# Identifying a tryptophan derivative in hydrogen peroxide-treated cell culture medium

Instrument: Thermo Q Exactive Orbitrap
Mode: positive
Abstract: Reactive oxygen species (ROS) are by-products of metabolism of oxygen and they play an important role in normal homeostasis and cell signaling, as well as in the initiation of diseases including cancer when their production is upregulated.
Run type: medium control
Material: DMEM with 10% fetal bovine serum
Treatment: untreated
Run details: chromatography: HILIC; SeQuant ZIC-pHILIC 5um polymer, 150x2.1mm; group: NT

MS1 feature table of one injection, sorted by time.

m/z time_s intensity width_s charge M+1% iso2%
520.368 159 2.7e5 14 1 34 -
750.542 159 2.6e5 20 - - -
732.589 159 2.6e5 19 1 46 -
818.603 159 2.6e5 17 1 51 -
409.378 159 2.6e5 14 1 31 -
768.554 159 2.3e5 24 1 59 -
820.619 159 2.2e5 17 1 50 -
480.156 159 2.2e5 12 - - -
752.558 159 2.0e5 20 - - -
730.572 159 1.6e5 17 1 39 -
748.526 159 1.5e5 20 - - -
465.440 159 1.4e5 16 - - -
362.297 159 1.4e5 16 2 57 -
371.100 159 1.3e5 17 - - -
629.193 159 1.3e5 10 1 53 -
393.296 159 1.3e5 14 - - -
702.541 159 1.2e5 20 - - -
468.440 159 1.2e5 14 - - -
463.129 159 1.2e5 14 - - -
790.574 159 1.2e5 19 - - -
290.189 159 1.2e5 9 - - -
431.384 159 1.1e5 11 - - -
728.521 159 1.1e5 23 - - -
351.242 159 1.1e5 10 - - -
766.536 159 1.0e5 17 - - -
716.522 159 1.0e5 17 - - -
778.537 159 9.7e4 16 - - -
766.594 159 9.6e4 19 - - -
447.345 159 9.3e4 12 - - -
780.632 159 8.4e4 14 - - -
798.599 159 8.2e4 12 - - -
754.573 159 7.9e4 17 - - -
94.921 159 7.5e4 7 - - -
780.587 159 7.4e4 13 - - -
706.572 159 7.0e4 15 - - -
263.684 159 6.9e4 8 - - -
742.573 161 3.5e5 19 1 45 -
371.184 161 2.9e5 14 - - -
744.554 161 2.7e5 19 1 53 -
387.278 161 2.6e5 19 1 32 -
371.442 161 2.4e5 16 1 25 -
690.542 161 2.3e5 21 1 51 -
754.537 161 2.3e5 17 - - -
440.409 161 2.1e5 17 - - -
94.920 161 2.1e5 12 - - -
813.683 161 2.0e5 32 1 57 -
388.201 161 2.0e5 14 - - -
388.478 161 1.8e5 14 - - -
83.050 161 1.7e5 18 - - -
702.506 161 1.6e5 18 - - -
241.179 161 1.6e5 21 - - -
692.521 161 1.5e5 17 1 40 -
402.335 161 1.5e5 14 - - -
792.610 161 1.5e5 19 - - -
419.314 161 1.3e5 30 - - -
384.252 161 1.3e5 18 - - -
764.558 161 1.1e5 14 - - -
722.509 161 1.1e5 12 - - -
451.388 161 1.1e5 16 - - -
272.687 161 1.0e5 14 - - -
534.253 161 8.9e4 67 - - -
355.382 161 8.5e4 11 - - -
740.521 161 7.2e4 22 - - -
760.200 161 6.5e4 13 - - -
504.336 163 3.4e5 16 1 37 -
384.771 163 2.8e5 18 - - -
422.325 163 2.0e5 18 - - -
477.295 163 2.0e5 24 1 49 -
198.185 163 1.7e5 16 - - -
386.325 163 1.6e5 18 - - -
811.666 163 1.3e5 27 - - -
758.604 163 1.3e5 17 - - -
406.137 163 1.2e5 12 - - -
340.356 163 1.1e5 19 - - -
404.336 163 1.1e5 14 - - -
726.543 163 1.1e5 20 - - -
387.309 163 1.0e5 11 - - -
728.558 163 1.0e5 19 - - -
352.356 163 1.0e5 16 - - -
424.341 163 9.9e4 12 - - -
785.651 163 9.8e4 24 - - -
452.392 163 9.7e4 9 - - -
795.629 163 9.7e4 17 - - -
341.315 163 9.7e4 11 - - -
383.398 163 9.4e4 9 - - -
338.228 163 9.2e4 16 - - -
714.541 163 9.2e4 14 - - -
740.557 163 8.7e4 14 - - -
804.552 163 8.0e4 14 - - -
338.453 163 7.9e4 12 - - -
599.389 163 6.3e4 7 - - -
209.153 165 3.7e5 21 - - -
452.320 165 3.7e5 14 1 27 -
449.264 165 3.3e5 21 1 24 -
405.289 165 3.3e5 16 1 27 -
436.398 165 3.2e5 19 - - -
701.558 165 3.1e5 29 1 46 -
397.378 165 2.8e5 16 1 29 -
355.367 165 2.6e5 21 - - -
129.055 165 2.5e5 23 - - -
